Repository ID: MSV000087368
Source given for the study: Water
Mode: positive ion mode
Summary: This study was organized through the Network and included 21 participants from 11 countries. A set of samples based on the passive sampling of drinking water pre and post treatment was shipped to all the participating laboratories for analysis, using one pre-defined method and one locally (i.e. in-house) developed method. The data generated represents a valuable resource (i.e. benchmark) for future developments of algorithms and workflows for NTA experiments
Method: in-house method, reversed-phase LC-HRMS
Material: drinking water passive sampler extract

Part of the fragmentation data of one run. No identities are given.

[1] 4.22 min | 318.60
m/z = 169.0532,182.0399,213.0421,214.0432,231.0525,243.0522,257.0704,271.0491,271.0676,272.0508,289.0525,299.0427,315.0786,316.0762,317.0553
Intensity = 7,13,38,3,3,4,9,22,3,4,3,5,100,10,27

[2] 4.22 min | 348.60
m/z = 112.0962,113.1047,113.1077,141.0105,153.0067,153.0102,171.0174,187.0480,187.0518,187.0556,195.0167,197.0314,197.0374,199.0129,199.0169,207.0421,213.0298,215.0323,215.0406,215.0467,243.0063,245.0634,245.0700,258.0234,258.0279,258.0324,259.0324,259.0369,273.0637,273.0753,302.0192,303.0228,331.0503,331.0682,347.0140,347.0244
Intensity = 48,99,100,20,19,18,16,38,36,32,18,29,32,19,20,16,17,27,24,35,17,18,24,17,21,21,18,30,43,20,16,52,16,78,53,25

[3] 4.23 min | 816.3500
m/z = 347.0192,348.0190,349.0175,368.9951,647.0201,647.0809,647.1059,648.0133,661.0799,661.1124,663.0776,677.0577,677.0869,678.0663,679.0574,692.0144,693.0229,694.0286,695.0350,697.0165,701.0066,716.9757,730.9786,746.9459,784.8988
Intensity = 100,14,17,12,14,23,22,13,15,15,20,33,20,16,16,18,31,13,14,13,12,12,22,23,18

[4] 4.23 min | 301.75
m/z = 56.0484,60.0438,74.0587,86.0590,87.0634,88.0394,102.0534,104.0687,114.0533,115.0555,132.0647,133.0669,134.0679,134.0712,160.0585,161.0618,162.0646
Intensity = 8,5,9,13,3,8,5,2,13,5,100,30,4,2,57,29,4

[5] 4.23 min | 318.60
m/z = 164.8683,169.0513,182.0418,183.0642,213.0441,214.0515,227.0622,231.0525,239.0634,243.0522,257.0749,271.0491,272.0531,289.0596,299.0476,315.0761,316.0787,317.0578,317.0828
Intensity = 3,6,9,2,27,3,2,5,2,4,6,21,3,2,5,100,11,25,2

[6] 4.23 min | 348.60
m/z = 112.0992,113.1047,169.0367,169.0440,171.0193,187.0480,187.0518,195.0187,195.0226,197.0295,197.0393,199.0149,199.0208,212.0188,215.0303,215.0406,215.0447,245.0678,245.0722,258.0257,258.0302,259.0279,259.0347,273.0591,273.0637,285.0091,302.0143,302.0192,303.0179,303.0253,305.0301,331.0656,331.0707,342.0161,347.0166,347.0244
Intensity = 38,100,14,17,14,29,38,18,15,13,25,27,18,15,20,20,27,18,18,22,25,13,20,18,35,13,19,14,23,34,15,57,71,14,44,17

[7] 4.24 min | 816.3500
m/z = 303.0277,331.0375,347.0114,348.0242,349.0228,351.0137,647.0201,647.0952,648.0312,661.0799,663.0631,676.0352,677.0504,678.0517,679.0391,692.0181,693.0303,693.0452,694.0360,695.0164,714.9960,730.9786,746.9459,747.9515,748.9424
Intensity = 23,19,100,31,33,15,17,26,21,17,19,16,43,21,17,19,39,28,24,25,16,24,36,19,19

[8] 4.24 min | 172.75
m/z = 55.9329,56.0484,56.9411,58.0621,58.0642,60.0449,70.0643,72.9358,74.0575,74.0599,84.0754,84.0792,86.0591,97.0740,97.9682,98.9586,99.9667,100.9305,102.0535,107.0458,110.0869,110.0898,114.0504,120.0756,120.0787,121.0792,121.0823,126.9652,126.9683,132.0632,133.0816,134.0892,135.0419,135.0452,136.1044,167.1457
Intensity = 8,96,100,9,10,8,14,21,12,11,15,20,22,12,91,8,9,11,40,12,13,14,10,12,9,59,56,11,8,17,9,52,14,11,31,13

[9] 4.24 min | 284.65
m/z = 56.0495,60.0439,74.0587,86.0591,88.0382,102.0535,104.0688,114.0534,132.0648,133.0670,160.0603,161.0637
Intensity = 5,6,11,17,10,5,2,26,100,4,90,4

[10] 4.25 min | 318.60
m/z = 169.0515,182.0419,213.0423,214.0434,214.0516,231.0505,231.0569,239.0680,243.0481,243.0546,243.0590,257.0683,257.0728,271.0447,271.0516,272.0441,272.0511,272.0580,289.0599,289.0646,299.0357,299.0406,299.0454,315.0789,315.1013,316.0789,316.0864,317.0556
Intensity = 6,9,29,3,2,2,4,2,4,4,3,6,7,18,21,2,3,2,2,3,3,3,4,100,3,12,8,31

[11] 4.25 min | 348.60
m/z = 112.0978,113.1063,141.0073,153.0103,169.0387,171.0194,187.0500,187.0539,187.0616,195.0208,197.0355,199.0091,199.0151,213.0300,213.0464,215.0325,215.0449,243.0043,245.0680,258.0281,259.0304,259.0371,269.0422,273.0639,273.0732,285.0117,285.0164,303.0231,303.0280,303.0353,305.0254,331.0684,331.0786,347.0117,347.0169,347.0221
Intensity = 47,100,16,16,22,20,36,44,21,28,31,21,28,16,18,26,30,16,27,24,25,24,16,40,31,18,18,45,54,20,17,73,39,44,46,39

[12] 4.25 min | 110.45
m/z = 51.0206,51.0227,53.0367,53.9392,54.9461,55.0533,55.9339,56.0484,56.9411,57.9327,57.9349,58.0642,58.9405,58.9426,59.0720,59.9286,60.9852,70.0632,70.0655,70.9402,71.9274,72.9358,77.0384,80.0493,80.0518,81.9368,82.0627,82.0665,84.9582,93.0445,97.9682,98.9614,99.0900,99.0928,100.9305,100.9334
Intensity = 3,4,3,3,4,10,81,6,100,16,16,87,3,3,26,8,4,4,4,4,3,75,3,6,3,15,5,4,4,3,11,3,4,3,4,3
